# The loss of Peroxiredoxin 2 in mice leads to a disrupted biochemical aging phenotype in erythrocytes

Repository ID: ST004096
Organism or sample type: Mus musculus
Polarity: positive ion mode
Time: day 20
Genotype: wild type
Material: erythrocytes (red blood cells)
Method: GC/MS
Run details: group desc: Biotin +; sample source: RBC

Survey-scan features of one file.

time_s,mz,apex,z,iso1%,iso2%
574,224.8,1.1e5,-,-,-
574,345.3,1.1e5,-,-,-
574,154.5,1.1e5,-,-,-
574,214.2,9.3e4,-,-,-
574,71.1,8.0e4,-,-,-
574,115.2,7.4e4,-,-,-
574,260.2,7.2e4,-,-,-
574,172.1,7.1e4,-,-,-
574,140.0,7.0e4,-,-,-
574,114.2,7.0e4,-,-,-
574,113.4,6.9e4,-,-,-
574,221.5,6.3e4,-,-,-
574,202.3,2.6e5,-,-,-
574,211.1,2.4e5,-,-,-
574,139.1,2.4e5,1,13,-
574,131.1,1.7e5,-,-,-
574,157.1,1.7e5,-,-,-
574,59.1,1.6e5,-,-,-
574,133.1,1.4e5,-,-,-
574,301.2,1.3e5,-,-,-
574,200.2,1.3e5,-,-,-
574,218.1,1.2e5,1,23,-
574,225.4,1.2e5,-,-,-
574,100.1,1.1e5,-,-,-
574,206.2,1.1e5,-,-,-
574,145.1,1.1e5,-,-,-
574,130.2,1.0e5,-,-,-
574,212.1,9.6e4,-,-,-
574,132.1,9.2e4,-,-,-
574,215.2,8.6e4,-,-,-
574,189.1,8.5e4,-,-,-
574,230.2,8.1e4,-,-,-
574,70.1,8.0e4,-,-,-
574,210.1,6.2e4,-,-,-
575,113.0,1.0e5,-,-,-
575,316.1,6.4e4,-,-,-
580,69.1,8.2e4,-,-,-
581,149.2,6.3e4,-,-,-
581,96.0,9.0e4,-,-,-
581,190.9,5.9e4,-,-,-
583,266.6,7.3e4,-,-,-
583,126.2,8.0e4,-,-,-
583,227.6,7.9e4,-,-,-
583,115.2,2.6e5,-,-,-
583,61.1,2.6e5,-,-,-
583,269.4,2.5e5,-,-,-
583,270.2,2.5e5,-,-,-
583,83.1,2.3e5,-,-,-
583,97.1,2.3e5,-,-,-
583,59.1,2.1e5,-,-,-
583,67.1,2.0e5,-,-,-
583,143.1,1.8e5,-,-,-
583,201.2,1.8e5,1,23,-
583,58.1,1.8e5,-,-,-
583,81.1,1.7e5,-,-,-
583,185.2,1.6e5,1,20,-
583,68.2,1.6e5,-,-,-
583,98.1,1.5e5,-,-,-
583,70.1,1.4e5,-,-,-
583,54.3,1.4e5,-,-,-
583,286.3,1.3e5,-,-,-
583,128.1,1.2e5,-,-,-
583,144.0,1.0e5,-,-,-
583,105.1,1.0e5,-,-,-
583,84.9,9.2e4,-,-,-
583,111.1,9.0e4,-,-,-
583,101.1,7.9e4,-,-,-
583,84.2,7.5e4,-,-,-
583,96.0,6.9e4,-,-,-
583,267.1,6.5e4,-,-,-
583,241.3,6.1e4,-,-,-
584,144.4,2.5e5,-,-,-
584,227.2,2.4e5,1,23,19
584,56.1,2.2e5,-,-,-
584,95.1,2.2e5,-,-,-
584,71.1,2.0e5,-,-,-
584,243.3,1.5e5,1,20,-
584,159.1,1.4e5,-,-,-
584,187.2,1.1e5,-,-,-
584,268.1,9.4e4,-,-,-
584,99.1,9.3e4,-,-,-
584,60.1,9.2e4,-,-,-
584,89.1,8.9e4,-,-,-
584,53.1,8.9e4,-,-,-
584,96.4,8.6e4,-,-,-
584,91.1,7.3e4,-,-,-
584,171.2,6.3e4,-,-,-
584,157.1,7.4e4,-,-,-
585,315.2,1.3e5,-,-,-
585,211.1,1.8e5,-,-,-
585,387.1,9.2e4,-,-,-
585,149.2,6.5e4,-,-,-
585,298.4,1.4e5,-,-,-
585,103.0,1.2e5,-,-,-
585,100.6,7.4e4,-,-,-
585,148.9,6.3e4,-,-,-
588,191.2,7.6e4,-,-,-
588,217.2,7.2e4,-,-,-
588,72.4,2.1e5,-,-,-
589,299.1,1.8e5,1,33,-
589,443.2,7.7e4,1,35,-
589,96.0,6.2e4,-,-,-
590,146.3,6.8e4,-,-,-
590,91.0,8.5e4,-,-,-
590,252.3,1.4e5,-,-,-
590,316.2,9.0e4,-,-,-
590,209.1,8.4e4,-,-,-
590,76.1,7.2e4,-,-,-
590,165.2,6.7e4,-,-,-
590,251.3,6.3e4,-,-,-
590,195.1,1.0e5,-,-,-
590,268.0,8.6e4,-,-,-
590,223.2,7.2e4,-,-,-
591,269.1,1.5e5,1,31,-
591,149.0,1.4e5,-,-,-
591,132.6,1.0e5,-,-,-
591,119.1,9.4e4,-,-,-
591,195.3,9.4e4,-,-,-
591,347.3,8.0e4,-,-,-
591,346.1,7.7e4,-,-,-
591,55.2,7.6e4,-,-,-
591,72.1,1.8e5,-,-,-
591,128.2,1.4e5,-,-,-
591,154.2,9.8e4,-,-,-
591,126.7,8.8e4,-,-,-
591,314.2,8.0e4,-,-,-
591,131.1,7.7e4,-,-,-
591,116.2,7.5e4,-,-,-
591,229.2,7.1e4,-,-,-
591,127.6,6.5e4,-,-,-
591,133.1,1.2e5,-,-,-
591,387.2,9.1e4,-,-,-
591,300.2,9.1e4,-,-,-
591,301.2,8.1e4,-,-,-
591,126.1,7.4e4,-,-,-
591,299.3,1.8e5,-,-,-
591,281.1,9.8e4,-,-,-
591,217.1,6.7e4,-,-,-
591,211.1,6.5e4,-,-,-
592,316.2,8.3e4,-,-,-
592,191.2,7.7e4,-,-,-
592,444.3,6.0e4,-,-,-
592,117.2,6.4e4,-,-,-
592,129.0,1.6e5,1,12,-
592,314.6,1.2e5,-,-,-
593,299.1,2.3e5,-,-,-
593,208.1,1.1e5,-,-,-
593,443.2,8.6e4,-,-,-
593,225.2,6.1e4,-,-,-
593,59.1,6.4e4,1,8,-
593,281.3,8.1e4,-,-,-
594,96.0,6.7e4,-,-,-
599,206.5,9.6e4,-,-,-
599,312.1,7.1e4,-,-,-
602,281.2,1.0e5,-,-,-
602,208.2,1.7e5,-,-,-
602,285.1,1.2e5,-,-,-
602,206.1,1.0e5,-,-,-
602,95.9,8.5e4,-,-,-
602,150.1,7.4e4,-,-,-
602,431.2,6.2e4,-,-,-
602,195.0,6.0e4,-,-,-
602,116.1,2.1e5,-,-,-
602,223.7,1.8e5,-,-,-
602,222.1,1.6e5,-,-,-
602,115.2,1.6e5,-,-,-
602,459.2,1.5e5,1,49,22
602,224.3,1.5e5,-,-,-
602,209.2,1.5e5,-,-,-
602,145.1,1.3e5,-,-,-
602,126.1,1.3e5,-,-,-
602,330.2,1.3e5,-,-,-
602,341.1,1.2e5,-,-,-
602,70.2,1.1e5,-,-,-
602,174.2,1.0e5,-,-,-
602,238.0,1.0e5,-,-,-
602,129.0,1.0e5,-,-,-
602,162.1,1.0e5,-,-,-
602,55.1,9.9e4,-,-,-
602,176.0,9.7e4,-,-,-
602,144.2,9.7e4,-,-,-
602,163.2,9.6e4,-,-,-
602,193.1,8.9e4,-,-,-
602,119.1,8.7e4,-,-,-
602,65.2,8.4e4,-,-,-
602,195.5,8.3e4,-,-,-
602,204.1,8.3e4,-,-,-
602,105.2,7.4e4,-,-,-
602,104.1,7.3e4,-,-,-
602,190.5,7.3e4,-,-,-
602,63.0,7.0e4,-,-,-
602,158.2,6.5e4,-,-,-
602,168.9,6.2e4,-,-,-
602,191.2,2.6e5,-,-,-
602,89.1,2.4e5,-,-,-
602,71.0,2.2e5,-,-,-
602,127.0,2.2e5,-,-,-
602,117.0,2.1e5,-,-,-
602,212.1,2.1e5,-,-,-
602,210.1,2.1e5,-,-,-
